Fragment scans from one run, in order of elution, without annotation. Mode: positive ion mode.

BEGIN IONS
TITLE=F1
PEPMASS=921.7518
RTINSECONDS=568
339.2871 1
575.5035 1
576.5064 1
577.5114 1
578.5112 1
601.5201 1
602.5208 3
603.5306 11
604.5363 17
605.5405 2
606.5456 2
622.5447 1
631.5628 1
868.7724 1
885.7831 1
886.7833 22
904.7937 6
921.7617 100
END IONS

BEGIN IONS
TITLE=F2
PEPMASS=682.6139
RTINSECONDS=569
147.1154 3
161.1325 4
215.1799 3
243.2108 4
257.2310 4
279.2231 4
297.2429 9
365.3203 12
367.3434 5
369.3517 98
383.3284 58
497.2647 6
553.3429 6
609.3975 15
664.6777 15
665.4608 60
665.5790 30
682.6180 100
END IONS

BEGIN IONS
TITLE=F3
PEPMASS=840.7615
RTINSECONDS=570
494.4268 8
534.4849 25
543.4426 7
545.4636 9
549.4830 38
551.5025 100
552.5049 7
553.5084 10
558.4848 25
560.5029 6
565.5115 7
566.4875 24
567.4942 24
569.4632 7
579.5355 13
597.4850 7
823.6628 7
823.7191 24
END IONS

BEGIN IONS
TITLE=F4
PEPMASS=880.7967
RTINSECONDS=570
549.4865 3
563.5036 51
565.5162 9
575.5032 22
577.5179 31
578.5231 4
579.5206 8
580.5002 6
581.5050 7
589.5197 17
591.5339 51
603.5286 4
604.5414 4
605.5419 5
607.5245 5
845.7574 24
863.7722 19
880.7885 100
END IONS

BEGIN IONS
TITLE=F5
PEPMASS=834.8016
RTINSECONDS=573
88.1126 15
285.2408 2
339.2899 3
521.4551 15
534.4869 23
535.4331 3
535.4908 42
547.4704 13
549.4872 100
561.4557 2
563.5312 2
571.4819 2
575.5012 25
577.5182 6
589.4810 2
603.5337 5
799.6937 2
817.7444 45
END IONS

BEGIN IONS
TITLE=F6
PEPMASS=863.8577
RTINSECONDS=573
88.1126 5
339.2902 4
549.4843 3
550.4838 7
563.4648 21
564.4689 40
565.4771 4
575.5037 4
576.5059 4
577.5188 6
578.5274 7
590.4866 4
591.5354 4
603.5332 39
604.5377 100
758.7355 3
846.7175 7
863.8499 43
END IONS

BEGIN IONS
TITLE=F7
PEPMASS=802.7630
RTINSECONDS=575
264.2682 9
479.4108 3
493.4277 3
502.5014 9
503.4097 3
505.4283 4
520.5103 11
522.5234 26
531.4407 8
533.4568 10
538.5194 4
540.5346 9
547.4723 8
559.4758 4
561.4900 3
784.7549 54
785.6732 3
802.7570 100
END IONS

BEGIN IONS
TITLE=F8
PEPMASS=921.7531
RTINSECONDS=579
339.2889 1
575.5013 2
576.5060 4
601.5190 1
602.5228 3
603.5336 47
604.5375 82
605.5408 3
606.5472 4
621.5389 2
622.5418 3
630.5538 2
631.5671 2
632.5680 4
868.7861 2
886.7941 37
904.8040 16
921.7623 100
END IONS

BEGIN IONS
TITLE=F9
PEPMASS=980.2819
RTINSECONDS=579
147.0637 1
207.0314 1
221.0841 3
266.9984 1
281.0502 8
295.1031 2
341.0159 4
355.0689 8
369.1208 1
415.0371 2
429.0883 12
503.1056 10
963.2510 2
980.2791 100
END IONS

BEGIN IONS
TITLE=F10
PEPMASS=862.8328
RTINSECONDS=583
88.1125 5
339.2879 7
547.4684 10
549.4849 55
550.4908 11
551.4941 12
563.4653 40
575.5007 76
576.5094 5
577.5204 100
578.5108 7
578.5359 6
579.5238 13
589.4840 18
591.4937 20
603.5339 46
617.5161 7
845.7235 24
END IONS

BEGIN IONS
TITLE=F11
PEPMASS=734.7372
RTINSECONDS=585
184.0729 19
185.0748 1
186.0780 1
313.2826 1
350.3729 2
366.3751 2
368.3892 4
369.3480 4
383.3282 1
386.3870 1
698.7075 2
716.7281 53
717.5979 1
717.6318 1
717.6807 1
717.7677 1
734.7337 100
END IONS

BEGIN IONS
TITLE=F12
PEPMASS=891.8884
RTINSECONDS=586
88.1130 16
522.5239 3
545.4594 2
546.4596 2
576.5034 2
577.5152 5
578.5208 9
591.4960 6
592.5011 9
603.5355 4
604.5375 10
617.5107 1
618.5159 3
622.4912 2
804.7797 13
856.7506 1
874.7498 6
891.8812 100
END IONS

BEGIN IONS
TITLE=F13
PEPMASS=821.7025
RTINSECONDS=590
519.4388 7
520.4420 28
521.4461 50
522.4487 34
522.5135 4
523.4656 4
547.4689 14
548.4747 49
549.4784 100
550.4803 82
567.4348 4
569.4442 6
575.5027 6
576.5015 21
577.5096 42
578.5129 41
605.5402 4
804.7748 39
END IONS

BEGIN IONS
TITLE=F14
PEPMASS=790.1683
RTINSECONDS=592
184.0745 19
313.2741 5
491.4033 9
493.4233 5
495.4413 5
517.4406 8
519.4383 12
519.4620 12
521.4547 100
545.4583 7
547.4442 7
547.4684 16
549.4853 13
573.5006 7
605.5229 5
605.5513 40
649.5209 15
649.5524 4
END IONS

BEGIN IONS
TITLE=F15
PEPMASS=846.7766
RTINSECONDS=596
521.4501 7
545.4557 14
546.4604 43
547.4667 70
548.4760 84
549.4794 85
573.4872 25
574.4916 83
575.4957 100
576.5061 24
577.5095 27
601.5167 11
602.5229 30
603.5269 42
604.5362 7
605.5421 10
811.7075 8
829.7203 44
END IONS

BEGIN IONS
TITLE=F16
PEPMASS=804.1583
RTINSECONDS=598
505.4010 16
507.4484 19
520.5065 7
521.5061 14
522.5117 12
522.5306 14
533.4257 18
533.4677 17
535.4687 100
540.5268 14
545.4332 5
545.4547 7
547.4722 5
547.5003 7
549.5029 4
559.4640 2
561.4785 23
802.0738 3
END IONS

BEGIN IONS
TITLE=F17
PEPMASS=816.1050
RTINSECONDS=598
184.0729 8
233.1900 9
311.2652 10
516.5222 39
519.4467 9
534.4563 6
543.4423 13
545.4563 6
547.4677 100
549.4830 33
561.4973 6
573.4837 6
575.4915 5
575.5178 9
577.5299 6
601.5366 6
630.5488 14
631.5394 8
END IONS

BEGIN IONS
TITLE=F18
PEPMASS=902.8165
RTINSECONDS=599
88.1128 8
102.1280 12
563.4901 1
563.5164 1
575.4975 1
577.5110 2
589.5246 3
591.5179 1
591.5416 1
601.5185 2
603.5336 16
617.5139 1
617.5432 1
629.5180 1
885.7407 1
885.7646 1
899.8546 1
902.8088 100
END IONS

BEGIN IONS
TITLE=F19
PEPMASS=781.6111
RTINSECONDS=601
481.4252 22
482.4302 33
496.4420 21
507.4441 41
508.4458 82
509.4576 41
510.4573 78
521.4594 31
522.4573 75
524.4741 40
535.4719 35
536.4694 55
537.4896 38
538.4917 86
550.4934 37
552.5077 20
564.5038 33
781.6163 100
END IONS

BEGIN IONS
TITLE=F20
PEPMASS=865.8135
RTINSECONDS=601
88.1130 52
89.1161 6
197.0804 12
198.0837 5
549.4866 3
550.4871 4
566.4890 4
577.5170 47
578.5202 100
592.4897 3
605.5352 2
606.5551 3
833.6682 2
847.7036 3
848.7360 7
862.9150 2
END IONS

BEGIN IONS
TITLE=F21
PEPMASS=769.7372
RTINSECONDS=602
211.2058 2
239.2379 2
467.4101 2
468.4118 3
495.4409 57
496.4448 100
510.4582 1
523.4731 46
524.4764 98
551.5040 19
552.5068 49
580.5368 2
628.5383 1
767.2487 2
END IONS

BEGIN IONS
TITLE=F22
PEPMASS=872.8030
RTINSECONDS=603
339.2878 10
547.4721 26
548.4760 59
549.4792 59
572.4754 27
573.4864 100
574.4919 37
575.4997 86
576.5068 30
577.5104 34
599.5001 14
600.5067 36
601.5151 78
602.5223 28
603.5305 75
629.5399 13
837.7248 14
855.7397 90
END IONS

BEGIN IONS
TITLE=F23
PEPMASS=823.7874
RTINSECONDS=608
521.4545 12
522.4603 47
523.4636 75
524.4667 58
525.4785 12
548.4753 21
549.4814 51
550.4880 84
551.4944 100
552.4977 85
576.5056 21
577.5099 42
578.5145 53
579.5255 25
580.5292 24
605.5381 14
606.5452 17
806.7239 10
END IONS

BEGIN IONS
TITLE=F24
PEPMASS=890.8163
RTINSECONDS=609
59.0634 1
88.1134 29
575.5016 1
576.5148 1
577.5194 44
579.5342 1
591.5039 2
603.5323 5
605.5490 8
617.5138 1
873.7491 5
887.9665 1
890.8076 100
END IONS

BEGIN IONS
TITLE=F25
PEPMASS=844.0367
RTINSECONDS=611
233.1938 3
519.4263 3
521.4460 19
545.4490 25
545.4922 4
547.4715 22
549.4726 8
571.4852 12
573.4836 39
574.4685 3
574.4887 7
575.5060 100
577.5203 17
601.5140 6
601.5362 8
603.5465 9
827.6949 10
827.7446 3
END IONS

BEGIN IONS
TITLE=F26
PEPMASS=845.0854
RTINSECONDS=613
233.1890 10
313.2784 3
339.2872 3
521.4567 13
545.4537 31
546.4421 3
547.4720 16
549.4904 8
571.4732 12
573.4886 29
575.5011 100
576.5244 5
577.5206 22
599.4975 3
603.5243 9
809.6935 4
827.7053 13
839.7108 6
END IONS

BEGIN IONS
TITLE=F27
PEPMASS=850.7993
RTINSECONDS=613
548.4753 22
549.4777 67
550.4854 100
551.4883 99
552.5001 46
553.5009 24
575.4973 27
576.5024 48
577.5070 68
578.5148 68
579.5215 84
580.5294 64
581.5299 41
604.5322 31
605.5411 42
606.5435 33
607.5493 24
833.7408 29
END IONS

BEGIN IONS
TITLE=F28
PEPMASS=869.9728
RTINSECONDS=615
88.1133 20
233.1845 20
535.4722 72
547.4738 66
561.5078 32
563.5128 40
571.4634 46
573.4904 54
575.5138 47
577.5341 48
587.5020 21
589.5203 19
591.5394 15
597.4999 20
601.5262 100
603.5336 33
613.6048 15
851.7427 48
END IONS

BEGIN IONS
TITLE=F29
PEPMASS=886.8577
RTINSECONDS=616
339.2889 4
561.4886 17
563.4990 8
573.4855 5
575.5042 39
587.5040 100
589.5192 69
599.5014 5
601.5195 60
603.5347 17
604.6025 4
615.5355 43
627.5331 6
629.5473 5
632.6321 5
851.7453 5
868.8432 6
869.7584 32
END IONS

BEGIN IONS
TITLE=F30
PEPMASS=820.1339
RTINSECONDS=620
519.4503 27
521.4515 18
521.4714 35
547.4800 18
547.4965 27
549.4807 100
551.4892 23
551.5114 27
575.5247 9
577.5143 56
END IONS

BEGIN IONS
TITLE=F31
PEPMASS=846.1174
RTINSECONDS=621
123.1176 4
523.4677 9
523.4934 4
546.4683 3
547.4688 58
549.4864 24
549.5065 6
563.4927 8
573.4901 30
575.5026 63
576.4996 3
577.5151 100
577.5593 4
601.5046 12
601.5563 5
603.5302 26
827.7139 11
829.6934 4
END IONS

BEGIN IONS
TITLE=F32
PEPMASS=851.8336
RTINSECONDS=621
549.4860 16
550.4908 60
551.4937 100
552.4976 76
553.5076 3
554.5124 2
575.5023 5
576.5059 25
577.5111 52
578.5169 66
579.5253 59
580.5284 50
603.5337 2
604.5361 13
605.5408 29
606.5443 28
834.7499 10
849.0570 3
END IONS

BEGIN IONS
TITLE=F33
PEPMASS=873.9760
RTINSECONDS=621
237.2219 2
265.2529 3
339.2893 4
549.4879 6
550.4913 4
573.4854 4
574.4905 7
575.5024 100
576.5093 3
577.5176 8
601.5190 8
602.5220 3
603.5338 76
604.5392 12
629.5463 2
856.7388 2
857.7589 12
871.9908 2
END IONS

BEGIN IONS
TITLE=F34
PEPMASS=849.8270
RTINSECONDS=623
313.2738 5
314.2769 3
339.2896 4
524.4752 5
548.4755 5
549.4866 71
550.4897 100
551.5021 12
552.5070 21
575.5027 47
576.5057 82
577.5179 61
578.5204 98
603.5344 16
604.5381 38
606.5513 3
832.7483 11
847.0571 4
END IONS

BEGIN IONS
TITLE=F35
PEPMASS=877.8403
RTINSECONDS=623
340.2925 4
550.4911 4
551.4933 7
552.4975 5
575.5037 17
576.5073 66
577.5100 100
578.5135 86
579.5256 20
580.5286 15
602.5214 7
603.5293 22
604.5367 46
605.5421 69
606.5450 59
631.5533 4
860.7701 20
874.9899 4
END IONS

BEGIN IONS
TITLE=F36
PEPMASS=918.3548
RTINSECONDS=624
612.8854 15
613.8910 97
614.8967 15
915.4167 1
918.3519 100
END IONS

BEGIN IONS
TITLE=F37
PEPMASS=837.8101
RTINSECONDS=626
535.4719 3
536.4764 6
537.4887 50
538.4926 88
549.4899 17
550.4923 34
551.5052 9
552.5087 18
563.5050 49
564.5082 100
565.5198 12
566.5241 24
577.5204 35
578.5240 76
591.5330 8
592.5394 19
820.7432 5
835.0954 3
END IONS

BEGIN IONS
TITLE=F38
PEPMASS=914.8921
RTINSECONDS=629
339.2909 4
563.5035 5
575.5000 4
589.5193 30
591.5312 7
601.5193 11
603.5359 56
615.5345 100
617.5518 15
627.5365 6
629.5505 27
632.6357 20
643.5656 6
650.6414 8
655.5657 3
879.7769 4
896.8804 9
897.7910 26
END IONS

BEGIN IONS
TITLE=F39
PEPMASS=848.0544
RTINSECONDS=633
547.4633 43
548.4798 22
548.5023 11
549.4886 57
549.5159 5
550.4940 11
565.5036 11
565.5220 8
574.5142 11
575.4911 50
575.5211 33
576.4890 11
576.5115 100
577.5082 44
577.5409 6
578.5216 47
591.5298 11
603.5379 17
END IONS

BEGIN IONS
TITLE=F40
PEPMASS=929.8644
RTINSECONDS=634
290.2553 4
339.2886 5
340.2929 6
576.5082 3
602.5231 5
603.5332 28
604.5364 76
605.5387 62
606.5417 45
627.5327 4
628.5375 14
629.5447 63
630.5502 100
631.5603 3
632.5654 5
658.5845 5
894.7888 5
912.8055 35
END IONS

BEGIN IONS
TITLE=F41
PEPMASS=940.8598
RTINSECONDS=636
285.2573 3
303.2690 5
339.2894 6
563.5047 3
577.5185 6
589.5182 14
603.5347 64
615.5346 12
617.5492 14
627.5344 4
629.5500 9
641.5519 100
643.5669 5
653.5525 3
655.5651 12
667.5669 4
905.7971 8
923.8085 44
END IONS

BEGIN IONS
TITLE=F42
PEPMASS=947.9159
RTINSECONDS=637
88.1131 100
89.1161 9
603.5373 5
604.5314 7
605.5443 8
887.8000 5
END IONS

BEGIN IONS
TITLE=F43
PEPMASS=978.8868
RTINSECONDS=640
271.2418 6
289.2521 6
339.2889 13
601.5172 9
603.5345 10
605.5480 10
627.5346 37
629.5499 21
631.5644 14
651.5297 5
653.5495 12
655.5657 100
657.5803 7
677.5467 5
679.5662 45
681.5782 8
943.8108 7
961.8222 59
END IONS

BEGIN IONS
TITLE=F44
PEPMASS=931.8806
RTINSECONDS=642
578.5235 20
579.5254 28
580.5276 18
603.5320 14
604.5364 41
605.5423 61
606.5448 51
607.5475 10
629.5472 17
630.5540 60
631.5571 100
632.5609 90
633.5735 10
634.5695 9
657.5712 23
658.5748 20
896.8041 11
914.8168 57
END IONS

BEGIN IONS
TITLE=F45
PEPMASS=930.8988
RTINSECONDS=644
289.2527 6
290.2552 5
577.5160 6
578.5221 13
579.5255 12
603.5331 48
604.5380 27
605.5443 45
606.5528 60
607.5563 61
628.5377 16
629.5455 34
630.5535 52
631.5607 100
656.5682 11
657.5723 15
895.8047 9
913.8152 42
END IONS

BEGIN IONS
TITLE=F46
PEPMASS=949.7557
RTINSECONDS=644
88.1130 100
89.1166 10
603.5396 4
604.5364 4
631.5591 3
946.8547 4
END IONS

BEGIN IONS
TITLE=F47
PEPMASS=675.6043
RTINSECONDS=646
135.1177 1
149.1303 2
223.1717 1
243.2186 3
271.2515 2
273.2500 3
287.2802 5
289.2498 4
307.2610 15
313.2882 2
345.2703 1
361.3194 2
367.3322 8
369.3539 29
387.3285 2
389.3561 2
658.5258 2
675.6052 100
END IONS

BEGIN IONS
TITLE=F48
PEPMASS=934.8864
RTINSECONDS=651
578.5169 4
579.5230 5
580.5300 4
604.5369 18
605.5414 40
606.5444 58
607.5494 43
608.5600 17
609.5630 9
630.5510 4
631.5588 15
632.5665 41
633.5712 82
634.5751 100
635.5778 67
660.5930 8
661.6004 7
917.8348 19
END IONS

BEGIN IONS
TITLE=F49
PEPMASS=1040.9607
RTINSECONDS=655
88.1131 2
102.1277 11
987.7838 1
1040.9578 100
END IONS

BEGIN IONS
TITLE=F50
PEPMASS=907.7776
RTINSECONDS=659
523.4721 3
524.4736 4
551.5051 8
552.5074 14
577.5198 21
578.5228 33
579.5345 25
580.5370 39
605.5489 72
606.5528 100
607.5653 46
608.5677 69
633.5807 35
634.5845 64
661.6118 2
662.6166 6
890.8264 7
904.9473 4
END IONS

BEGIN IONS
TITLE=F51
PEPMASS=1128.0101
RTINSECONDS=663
281.0533 3
355.0658 3
429.0881 4
546.4464 3
574.4933 4
575.5043 3
576.4977 3
577.5226 4
578.5189 4
603.5352 11
604.5343 8
827.7076 4
828.7145 16
854.7172 3
854.7490 4
856.7589 4
1110.7898 3
1128.0032 100
END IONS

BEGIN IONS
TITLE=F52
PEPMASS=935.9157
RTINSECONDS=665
577.5142 9
578.5206 11
579.5240 12
580.5324 11
604.5341 22
605.5381 48
606.5469 42
607.5571 26
608.5605 21
632.5651 12
633.5724 46
634.5806 68
635.5870 100
636.5907 76
661.6060 20
662.6035 27
663.6198 18
664.6247 17
END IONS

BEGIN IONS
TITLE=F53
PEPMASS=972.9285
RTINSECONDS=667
563.5022 7
575.5033 8
589.5195 19
591.5342 14
603.5353 38
617.5504 16
619.5655 6
631.5648 8
645.5826 15
647.5966 5
659.5969 16
673.6124 100
685.6125 16
687.6287 20
699.6307 5
701.6462 11
713.6428 5
955.8716 13
END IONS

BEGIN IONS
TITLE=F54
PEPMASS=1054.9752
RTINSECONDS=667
88.1126 8
355.0659 1
429.0942 1
430.1026 1
661.6111 1
953.8312 1
989.7850 1
989.8537 4
1051.5607 2
1054.9672 100
END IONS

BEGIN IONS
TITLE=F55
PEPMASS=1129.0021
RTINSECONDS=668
355.0726 1
429.0874 1
547.4714 8
549.4880 4
573.4879 9
575.5007 20
577.5174 11
601.5154 8
603.5333 15
605.5469 1
811.7189 1
829.7178 22
855.7426 9
857.7609 6
883.7496 1
883.7808 1
1111.9877 3
1129.0093 100
END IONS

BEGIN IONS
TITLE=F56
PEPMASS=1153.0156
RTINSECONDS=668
339.2897 2
571.4772 5
573.4896 4
575.5024 5
577.5181 5
599.5154 2
601.5178 5
603.5335 19
829.7203 2
835.7070 2
853.7247 27
879.7463 4
881.7568 5
985.7373 2
985.7747 2
1057.7504 4
1087.8132 3
1153.0084 100
END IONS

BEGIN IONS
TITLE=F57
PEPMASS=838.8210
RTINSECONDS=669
369.3462 1
384.3591 1
523.4750 3
537.5094 1
539.4912 2
551.5065 17
565.5534 100
579.5158 1
593.5917 14
621.6228 1
653.5532 2
761.5005 2
778.6217 2
791.5624 3
821.7934 8
821.8450 2
838.8178 51
END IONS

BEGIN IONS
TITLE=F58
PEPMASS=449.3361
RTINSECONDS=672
59.0624 53
102.1313 1
171.1471 5
449.3410 100
END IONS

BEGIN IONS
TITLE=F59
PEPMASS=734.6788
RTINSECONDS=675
147.1222 4
161.1349 3
184.0714 64
185.0721 3
201.1541 5
203.1745 2
367.3456 3
369.3553 100
381.3450 11
383.3650 3
383.3771 7
549.4814 5
609.2477 12
699.4132 2
734.6763 46
END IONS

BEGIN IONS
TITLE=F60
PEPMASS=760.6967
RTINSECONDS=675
161.1297 2
184.0720 82
259.2402 3
287.2803 3
301.2888 4
361.3066 3
369.3510 100
381.3578 4
383.3669 29
743.6699 6
743.7065 4
760.6942 48
END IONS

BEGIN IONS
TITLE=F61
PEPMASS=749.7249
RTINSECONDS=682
135.1163 2
147.1160 2
149.1319 1
161.1318 3
175.1476 2
189.1624 1
203.1792 1
215.1800 1
233.2261 1
243.2113 2
244.2140 1
257.2267 1
259.2419 1
287.2728 1
369.3521 92
370.3554 100
732.6744 6
END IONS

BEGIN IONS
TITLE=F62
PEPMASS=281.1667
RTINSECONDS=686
93.0338 1
95.0351 1
121.0285 4
122.0309 3
123.0330 4
149.0223 65
150.0263 89
150.9288 1
151.0281 100
205.0859 5
206.0893 10
207.0911 17
239.1590 1
281.1665 24
END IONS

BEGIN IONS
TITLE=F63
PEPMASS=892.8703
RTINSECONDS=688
369.3519 1
549.4863 9
575.3717 1
577.5187 13
591.5452 3
592.5289 2
592.5552 1
593.5820 53
604.5352 1
605.5464 5
619.6004 97
620.6198 1
621.6148 34
647.6328 13
827.6610 2
857.6938 2
875.8396 16
892.8616 100
END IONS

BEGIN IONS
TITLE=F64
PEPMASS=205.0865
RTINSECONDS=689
65.0403 3
78.9530 1
119.9781 2
121.0278 5
122.9369 4
127.9581 1
128.9552 2
149.0221 100
163.9655 15
169.9715 3
170.0909 2
170.9609 2
186.9851 6
188.0701 3
188.1026 1
205.0868 11
END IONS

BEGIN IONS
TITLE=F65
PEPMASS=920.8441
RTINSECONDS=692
201.1616 1
367.3330 3
369.3501 4
595.5453 2
621.5618 100
623.5796 10
647.5814 2
649.5892 34
903.8094 1
920.8411 85
END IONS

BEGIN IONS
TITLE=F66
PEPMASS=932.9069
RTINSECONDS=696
549.4887 1
575.5031 1
577.5190 6
589.5181 2
603.5347 14
604.5370 8
605.5449 17
607.5958 3
631.5644 13
632.5674 13
633.6070 100
635.6360 1
645.6138 2
647.6356 6
659.6160 14
661.6450 9
673.6517 1
915.8604 10
END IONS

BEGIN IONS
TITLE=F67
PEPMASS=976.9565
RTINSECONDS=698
551.5042 3
563.5029 23
565.5193 11
577.5195 52
579.5339 4
591.5352 42
605.5522 6
649.6180 3
663.6266 4
675.6288 16
677.6451 100
689.6445 50
691.6624 5
703.6602 65
705.6720 9
717.6780 18
959.8990 4
973.7993 3
END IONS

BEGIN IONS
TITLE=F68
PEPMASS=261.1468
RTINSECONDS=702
98.9753 79
98.9803 52
160.0001 33
160.0376 100
160.9827 17
201.0757 19
END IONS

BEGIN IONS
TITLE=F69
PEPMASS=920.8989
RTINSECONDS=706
365.3188 2
369.3546 2
549.4799 2
575.5004 1
577.5219 16
605.5305 2
619.6154 1
621.6135 71
647.6353 100
649.5934 2
649.6508 9
675.6675 1
903.8777 12
907.7848 1
920.8939 79
END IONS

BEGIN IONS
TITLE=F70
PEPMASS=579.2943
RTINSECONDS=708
301.1406 100
579.2905 20
END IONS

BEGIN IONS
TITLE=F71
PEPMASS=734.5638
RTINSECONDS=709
184.0717 18
185.0670 1
201.1665 1
356.9564 1
369.3418 2
496.3380 2
549.4879 2
717.4295 3
734.5735 100
END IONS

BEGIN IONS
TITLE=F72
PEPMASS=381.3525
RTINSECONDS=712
95.0865 3
102.1277 100
103.1314 41
121.1017 4
135.1160 4
147.1156 4
173.1325 4
177.1625 4
189.1694 3
191.1757 6
203.1757 6
215.1813 3
217.1966 4
229.1967 5
285.2533 4
299.2719 16
311.2714 12
381.3527 98
END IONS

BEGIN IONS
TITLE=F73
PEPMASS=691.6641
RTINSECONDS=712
301.1424 27
413.2654 100
691.6584 81
END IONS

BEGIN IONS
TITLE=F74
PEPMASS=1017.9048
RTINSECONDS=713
265.2516 1
576.5101 1
603.5342 41
604.5381 55
606.5536 1
631.5663 2
632.5665 3
689.6407 2
690.6475 4
691.6625 1
692.6620 3
716.6672 2
717.6753 54
718.6778 100
744.6929 3
746.7057 3
1000.9316 6
1014.7053 3
END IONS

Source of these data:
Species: Homo sapiens
Study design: Huh-7 (HuH-7 Lok) hepatoma cells with stable overexpression or shRNA knockdown of NAFLD-associated genes (GCKR, PPP1R3B, TM6SF2) were lipid-starved and loaded with oleic acid. Untargeted lipidomics compares each modified line with its vector or non-targeting control.
Genotype: GCKR wild-type overexpression
Method: positive mode QTOF lipidomics
Time: 24 h
Treatment: oleic acid 200 uM
Strain: HuH-7 Lok
Medium: delipidated serum DMEM
Material: cultured hepatoma cells
Data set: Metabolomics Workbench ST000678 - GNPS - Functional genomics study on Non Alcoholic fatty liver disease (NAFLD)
